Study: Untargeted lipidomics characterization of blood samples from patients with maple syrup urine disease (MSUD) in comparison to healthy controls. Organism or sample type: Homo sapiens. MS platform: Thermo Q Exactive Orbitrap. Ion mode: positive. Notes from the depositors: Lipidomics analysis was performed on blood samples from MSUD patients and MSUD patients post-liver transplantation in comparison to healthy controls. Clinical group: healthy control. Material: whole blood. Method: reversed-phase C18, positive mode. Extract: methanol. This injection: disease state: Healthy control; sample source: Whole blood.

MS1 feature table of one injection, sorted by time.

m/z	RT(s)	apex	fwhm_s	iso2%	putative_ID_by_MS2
832.814	18	3.5e5	6	-
214.850	18	3.5e5	10	-
874.832	18	3.4e5	5	-
732.788	18	3.4e5	4	-
798.817	18	3.4e5	4	-
628.823	18	3.3e5	5	-
336.890	18	3.2e5	5	-
620.837	18	3.2e5	4	-
358.853	18	2.9e5	4	-
766.785	18	2.9e5	6	-
970.809	18	2.9e5	5	-
782.844	18	2.8e5	4	-
440.856	18	2.8e5	4	-
504.803	18	2.8e5	7	-
372.829	18	2.8e5	4	-
218.943	19	2.1e7	7	15
234.917	19	1.4e7	7	23
626.824	19	7.2e5	5	-
710.825	19	4.7e5	5	-
792.828	19	4.6e5	5	-
938.862	19	3.9e5	5	-
888.806	19	3.6e5	5	-
922.888	19	3.1e5	6	-
376.858	19	3.0e5	7	-
392.832	19	2.9e5	6	-
283.049	20	3.8e6	4	15
267.075	20	2.2e6	4	-
365.052	20	7.9e5	4	-
463.029	20	5.8e5	4	-
447.055	20	5.4e5	4	-
381.026	20	5.3e5	4	-
251.101	20	5.2e5	4	-
349.078	20	5.1e5	4	-
223.024	20	3.1e5	10	-
409.271	23	4.9e5	25	-
147.113	24	3.2e5	23	-
286.144	28	6.1e5	5	-	Piperine, C17H19NO3 [M+H]+
324.100	28	4.1e5	5	-
453.167	32	1.2e7	10	6
473.264	32	1.2e6	8	5
432.238	32	7.9e5	8	4
867.370	32	3.6e5	5	22
387.193	36	8.0e5	7	-
425.148	36	6.4e5	7	-
415.211	37	2.8e6	13	4
165.051	37	3.5e5	70	17
294.206	39	4.8e5	5	-
225.108	44	3.7e5	72	14
546.283	49	2.9e5	8	5
616.177	50	3.0e6	21	9
676.235	50	9.3e5	23	10
372.311	54	8.2e5	5	-
230.248	54	3.5e5	7	-
422.327	55	3.3e5	5	-
380.256	59	1.8e6	7	3
468.309	59	1.0e6	5	-	LPC 14:0, C22H46NO7P [M+H]+
398.327	62	6.1e5	7	-	C23H44NO4+
382.272	67	1.5e6	7	2
494.325	67	1.1e6	7	5
424.342	70	1.4e7	5	4	C25H46NO4+
448.342	70	7.7e5	5	-	CAR 20:4, C27H45NO4 [M+H]+
568.340	72	7.3e5	5	-
544.340	74	5.5e6	5	6
482.324	74	1.0e6	5	-
520.339	75	5.2e7	5	5
558.295	75	2.5e6	5	8
542.321	75	2.5e6	5	-
578.392	75	1.4e6	6	-
526.292	75	7.3e5	5	-	LPE 22:6, C27H44NO7P [M+H]+
474.357	75	2.9e5	4	-
184.082	76	5.2e5	109	-
478.293	78	4.9e6	5	4
502.293	78	3.5e6	7	5
450.358	79	8.7e5	4	-
570.355	79	3.0e5	5	-	LPC 22:5, C30H52NO7P [M+H]+
400.342	80	2.0e7	5	4	C23H46NO4+
528.308	82	3.8e5	6	-
546.355	84	1.8e6	6	6
496.339	85	1.3e8	5	5
426.357	85	4.1e7	5	4	C25H48NO4+
518.321	85	5.0e6	5	-
534.295	85	3.1e6	5	8
554.392	85	2.2e6	4	-
448.339	85	3.8e5	5	-
526.314	87	5.8e6	5	-
601.334	87	4.1e5	5	-
594.376	87	3.5e5	4	-
454.293	88	7.1e6	5	4
414.358	88	7.2e5	8	-	CAR 17:0, C24H47NO4 [M+H]+
624.350	88	4.0e5	4	-
469.389	88	2.8e5	6	-
522.355	89	2.2e7	5	6
544.337	89	1.0e6	4	-	LPC 18:1, C26H52NO7P [M+Na]+
560.311	89	8.1e5	4	-
244.139	89	3.6e5	131	-
452.373	92	1.2e6	5	-	C27H50NO4+
480.309	93	5.7e6	5	4
480.345	93	1.1e6	5	-
570.458	93	3.2e5	25	-	C29H64NO9+
482.361	94	2.4e6	4	-	C24H53NO6P+
530.324	94	6.7e5	7	26	LPE 22:4, C27H48NO7P [M+H]+
526.431	94	3.4e5	27	5	C27H60NO8+
510.356	96	1.8e6	8	4
548.371	96	3.7e5	5	-
438.298	97	3.8e6	5	-
650.440	97	6.9e5	5	-
482.405	97	3.4e5	32	6
508.377	98	1.5e6	5	-
330.337	100	4.6e5	7	-
428.373	101	1.9e7	4	4
464.314	101	1.9e6	4	-
438.379	101	3.6e5	31	-	C23H52NO6+
466.330	101	3.6e5	4	-
589.327	102	3.8e5	5	-
524.371	105	8.1e7	4	5
546.353	105	1.4e7	4	5
562.327	105	4.3e6	4	-
582.424	105	2.7e6	4	-
454.389	105	2.2e6	5	-	C27H52NO4+
622.408	106	5.2e5	5	-	C31H61NO9P [M]+
482.325	109	6.1e6	4	4
550.387	109	4.9e5	5	-	LPC 20:1, C28H56NO7P [M+H]+
430.390	109	4.0e5	7	-
654.332	111	2.0e7	4	8
695.359	111	8.3e6	4	27
724.410	111	5.7e6	4	-
637.306	111	5.7e6	4	-
738.426	111	2.4e6	4	-
659.287	111	1.4e6	4	-
675.261	111	1.1e6	4	-
806.554	111	3.1e5	7	-
510.392	113	1.4e6	4	-	LPC O-18:0, C26H56NO6P [M+H]+
256.264	113	7.3e5	21	-
678.471	114	3.8e5	5	-
538.387	114	2.9e5	5	-	LPC 19:0, C27H56NO7P [M+H]+
860.529	115	2.9e5	12	-
466.330	117	4.4e6	4	-
830.554	118	2.9e5	16	-
456.405	119	5.1e5	4	-	CAR 20:0, C27H53NO4 [M+H]+
358.368	121	1.1e6	5	-
552.403	122	6.4e5	4	-
682.547	122	3.4e5	8	-
638.521	123	3.4e5	8	8
363.253	125	5.3e5	9	-
812.542	126	9.3e5	5	-	C42H80NNaO10P+
594.494	126	3.6e5	8	-
790.560	127	5.6e6	7	13
550.468	127	4.0e5	7	-
844.533	127	3.3e5	14	-
816.574	128	1.1e6	8	-
284.295	128	8.6e5	9	-
506.442	128	3.4e5	8	-
401.342	130	3.5e6	4	-
788.543	130	5.1e5	9	-
367.336	130	4.1e5	5	-	C27H43+
814.559	131	4.3e5	12	-
956.526	132	2.8e5	4	-
810.528	135	3.0e5	8	-
391.284	136	2.4e7	6	-
478.389	136	5.2e6	6	6
449.337	136	2.9e6	8	4
413.266	136	2.3e6	6	4
429.240	136	1.6e6	6	6
492.405	136	1.4e6	6	6
464.373	136	1.3e6	6	-	C28H50NO4+
149.023	136	1.1e6	6	-	C8H5O3+
209.081	136	1.1e6	6	-
191.070	136	1.0e6	6	-	C11H11O3+
279.159	136	9.1e5	6	-
803.542	136	5.3e5	5	15
450.358	136	5.1e5	6	-
436.342	136	4.7e5	6	-
167.034	136	3.9e5	6	-
217.105	136	2.8e5	78	-
818.590	138	3.8e6	6	14
783.574	138	5.6e5	5	13
430.389	138	5.4e5	8	-
463.378	138	3.7e5	5	-
840.573	138	2.9e5	9	-
371.316	139	1.4e7	6	3	Di(2-ethylhexyl) adipate, C22H42O4 [M+H]+
388.342	139	2.7e6	6	4	C22H46NO4+
774.563	139	2.3e6	6	-
393.298	139	1.8e6	5	3
458.420	139	1.4e6	6	5
409.272	139	1.1e6	6	6
259.190	139	5.7e5	6	-
429.369	139	5.2e5	6	-
444.405	139	4.9e5	5	-
472.436	139	4.0e5	5	-
301.237	139	2.8e5	6	-	C17H33O4+
763.606	139	2.8e5	5	-
647.512	140	3.3e6	4	-	C35H71N2O6P [M+H]+
772.548	140	3.0e6	8	-
796.548	140	3.4e5	10	-
435.347	141	4.0e5	5	-
405.300	141	3.0e5	8	-
673.528	143	3.5e6	4	9	SM 32:2;O2, C37H73N2O6P [M+H]+
832.511	143	1.8e6	5	-	PS 40:8, C46H74NO10P [M+H]+
984.556	143	9.7e5	5	16
368.425	143	9.4e5	8	-
796.519	143	2.9e5	5	-
708.415	144	7.3e6	4	-
679.363	144	6.9e6	4	-
338.341	144	4.3e6	5	-
130.159	144	7.2e5	96	-
798.563	144	6.5e5	9	-
592.470	144	3.3e5	4	-
661.527	145	2.1e6	4	-	SM 31:1;O2, C36H73N2O6P [M+H]+
808.512	145	8.9e5	6	-	PS 38:6, C44H74NO10P [M+H]+
776.577	145	6.0e5	10	10
858.524	145	3.4e5	9	-
419.315	147	6.0e6	8	5	C26H43O4+
506.421	147	1.3e6	6	-
139.123	147	1.1e6	69	-	C8H15N2+
719.569	147	6.4e5	5	-	C39H79N2O7P [M+H]+
441.297	147	5.4e5	6	-
520.436	147	3.4e5	6	-
876.559	148	2.6e6	5	-
784.512	148	1.8e6	4	-	PS 36:4, C42H74NO10P [M+H]+
477.369	148	1.5e6	6	6
834.527	148	1.3e6	6	-
153.139	148	1.1e6	75	-	C9H17N2+
423.346	148	7.2e5	8	-
575.503	148	6.0e5	4	-
859.532	148	5.8e5	6	-
691.538	148	4.5e5	4	-
600.506	148	3.3e5	4	-
457.271	148	2.9e5	6	-
802.594	149	1.3e6	6	17
902.574	149	1.2e6	5	-	PI 38:5, C47H81O13P [M+NH4]+
687.543	149	1.2e6	5	-	C38H75N2O6P [M+H]+
717.553	149	7.0e5	4	-
625.518	149	4.0e5	5	-
861.545	149	3.9e5	5	-
608.464	149	3.6e5	5	-	LPC 24:0, C32H66NO7P [M+H]+
810.527	150	1.0e7	5	-
800.579	150	2.1e6	8	-
786.526	150	8.7e5	5	-
832.509	150	3.1e5	5	-
824.578	150	2.8e5	6	-
675.543	152	6.8e7	4	-	SM 32:1;O2, C37H75N2O6P [M+H]+
798.527	152	8.6e5	5	-
678.506	152	6.5e5	4	-	PC 28:0, C36H72NO8P [M+H]+
433.331	152	4.0e5	9	-
713.498	152	3.9e5	4	-
690.506	153	4.0e6	4	-
714.505	153	2.1e6	5	-
854.574	153	8.6e5	4	-
575.503	153	7.6e5	4	-
701.558	154	6.2e7	4	-	SM 34:2;O2, C39H77N2O6P [M+H]+
836.542	154	2.3e7	4	-
801.551	154	1.2e6	4	-
778.537	154	7.8e5	5	-
704.521	154	7.6e5	4	-	PC 30:1, C38H74NO8P [M+H]+
740.520	154	5.1e5	5	-
383.330	154	4.1e5	10	-
858.525	154	3.7e5	5	-
829.678	154	3.6e5	5	-
826.593	154	3.1e5	10	-
812.543	156	7.1e7	4	14
689.559	156	5.9e7	4	-
904.590	156	8.2e6	5	-
429.372	156	4.0e6	4	-	C29H49O2+
754.537	156	3.0e6	4	-
627.534	156	2.8e6	5	-
887.563	156	1.6e6	5	-
804.553	156	1.1e6	8	-
880.590	156	1.1e6	5	-	PI 36:2, C45H83O13P [M+NH4]+
716.522	156	8.1e5	8	-
603.534	156	4.7e5	4	-
863.563	156	3.5e5	5	-
730.537	157	1.2e7	5	11
788.543	157	5.0e6	5	-	PS 36:2, C42H78NO10P [M+H]+
447.347	157	3.1e6	6	5
719.569	157	2.6e6	4	-	C39H79N2O7P [M+H]+
727.574	157	2.1e6	5	11	SM 36:3;O2, C41H79N2O6P [M+H]+
721.584	157	1.5e6	8	-
834.525	157	8.4e5	5	-
827.663	157	5.4e5	5	-
838.557	158	1.3e7	6	14
715.574	158	2.7e6	5	-	SM 35:2;O2, C40H79N2O6P [M+H]+
830.568	158	2.3e6	4	-
826.559	158	8.3e5	5	-
907.606	158	7.1e5	5	-
153.139	158	6.3e5	8	-
712.491	158	5.1e5	5	-
814.604	158	4.4e5	4	-
505.400	158	4.0e5	5	-
756.553	159	1.7e7	5	-	PC 34:3, C42H78NO8P [M+H]+
780.553	159	1.7e7	5	-
692.522	159	3.1e6	5	12
577.518	159	7.5e5	6	-	C37H69O4+
796.547	159	3.1e5	5	-
822.562	159	2.8e5	6	-
703.574	161	3.1e8	5	-
744.553	161	7.8e6	5	-	C41H78NO8P [M+H]+
704.514	161	7.7e5	5	-
1487.143	161	7.3e5	5	-
882.603	161	5.3e5	8	-
798.564	161	3.9e5	5	-
840.574	162	1.3e7	4	15
790.559	162	1.3e7	5	-
706.538	162	6.8e6	5	-
462.146	162	5.7e6	5	-
738.506	162	1.6e6	6	-	PE 36:5, C41H72NO8P [M+H]+
719.539	162	8.9e5	8	-
776.580	162	7.7e5	4	-
605.549	162	3.6e5	9	-
806.568	163	1.1e8	5	-	C46H81NO8P+
732.553	163	4.7e7	5	-
729.590	163	4.2e7	5	-	C41H82N2O6P+
832.584	163	4.8e6	6	-	C46H84NNaO8P+
770.568	163	4.8e6	5	-
840.620	163	3.4e6	5	-
794.566	163	1.8e6	5	-
714.506	163	1.4e6	5	-
726.508	163	7.8e5	5	-
866.631	163	6.2e5	8	-
702.508	163	4.7e5	8	-
616.175	163	4.2e5	6	-
1461.130	163	4.1e5	5	-
866.587	163	3.7e5	6	-
782.568	164	2.4e8	5	-
764.521	164	9.5e6	10	-
717.590	164	9.1e6	5	12	SM 35:1;O2, C40H81N2O6P [M+H]+
816.621	164	2.6e6	4	-
369.351	164	1.4e6	6	-	C27H45+
159.042	164	5.6e5	6	-
195.640	164	4.5e5	5	-
758.568	166	7.4e8	4	-	C42H81NO8P+
808.583	166	5.3e7	5	-
761.577	166	1.8e7	4	-
720.553	166	3.1e6	6	9	PC 31:0, C39H78NO8P [M+H]+
722.511	166	1.7e6	5	-	C41H73NO7P+
189.640	166	1.2e6	4	-
690.507	166	9.9e5	5	-
189.891	166	4.9e5	5	-
754.578	166	3.3e5	4	-
784.583	167	1.8e8	5	-
740.522	167	4.5e7	5	-
716.522	167	2.6e7	4	-
746.568	167	6.7e6	5	-
820.584	167	8.5e5	6	-	C47H83NO8P+
842.632	167	7.2e5	7	-
762.506	167	3.8e5	6	-
196.143	167	3.3e5	6	-
766.537	168	3.5e7	5	-
742.536	168	2.9e7	5	-	C39H78NNaO8P+
772.584	168	2.3e7	4	-	C43H82NO8P [M+H]+
766.573	168	1.7e7	4	-
796.583	168	6.8e6	5	-	C45H83NO8P+
1476.091	168	7.9e5	4	-
130.159	168	4.0e5	6	-
734.569	169	9.3e7	5	-
731.605	169	6.3e7	5	11	SM 36:1;O2, C41H83N2O6P [M+H]+
768.588	169	2.3e7	5	20	PC O-36:4, C44H82NO7P [M+H]+
742.573	169	1.5e7	6	-
748.527	169	7.8e6	5	-	C43H75NO7P+
792.589	169	5.3e6	5	-	PC O-38:6, C46H82NO7P [M+H]+
792.552	169	2.4e6	9	-
818.604	169	1.2e6	4	-	PC O-40:7, C48H84NO7P [M+H]+
756.551	169	8.4e5	5	-
822.598	169	6.3e5	5	-	C47H85NO8P+
760.584	171	4.7e8	5	-
762.590	171	5.8e7	5	3
724.527	171	3.5e7	4	13
834.599	171	1.5e7	5	-
794.604	171	1.5e7	5	-	PC O-38:5, C46H84NO7P [M+H]+
757.621	171	1.3e7	5	-	SM 38:2;O2, C43H85N2O6P [M+H]+
536.165	171	1.1e7	4	31
774.542	171	3.3e6	5	-	C45H77NO7P+
818.638	171	1.2e6	4	-
754.537	171	1.2e6	4	-	PE 37:4, C42H76NO8P [M+H]+
190.143	171	7.6e5	6	-
730.538	171	5.2e5	6	-
810.599	172	1.5e8	5	-	C46H84NO8P [M+H]+
750.542	172	2.7e7	5	-
184.073	172	4.6e6	25	-	C5H15NO4P+
748.584	172	4.0e6	5	-
784.639	172	1.9e6	6	-
1478.114	172	1.5e6	5	36
780.589	172	1.0e6	5	-
832.584	172	8.0e5	5	-
159.042	172	6.2e5	21	-
786.600	173	4.0e8	5	-	C44H85NO8P+
718.538	173	3.5e7	5	-
836.614	173	7.4e6	6	-
809.652	173	4.8e6	4	-
745.622	173	3.6e6	5	-
844.653	173	1.5e6	7	-
782.604	173	9.9e5	5	-
824.557	173	9.1e5	4	-	C44H84KNO8P+
196.647	173	6.6e5	5	-
868.654	173	4.6e5	6	-
1487.087	173	3.8e5	6	-
768.553	174	4.9e7	5	14
744.553	174	3.0e7	5	-
774.600	174	1.3e7	5	12
744.589	174	1.2e7	5	-
720.589	174	1.2e7	4	12	PC O-32:0, C40H82NO7P [M+H]+
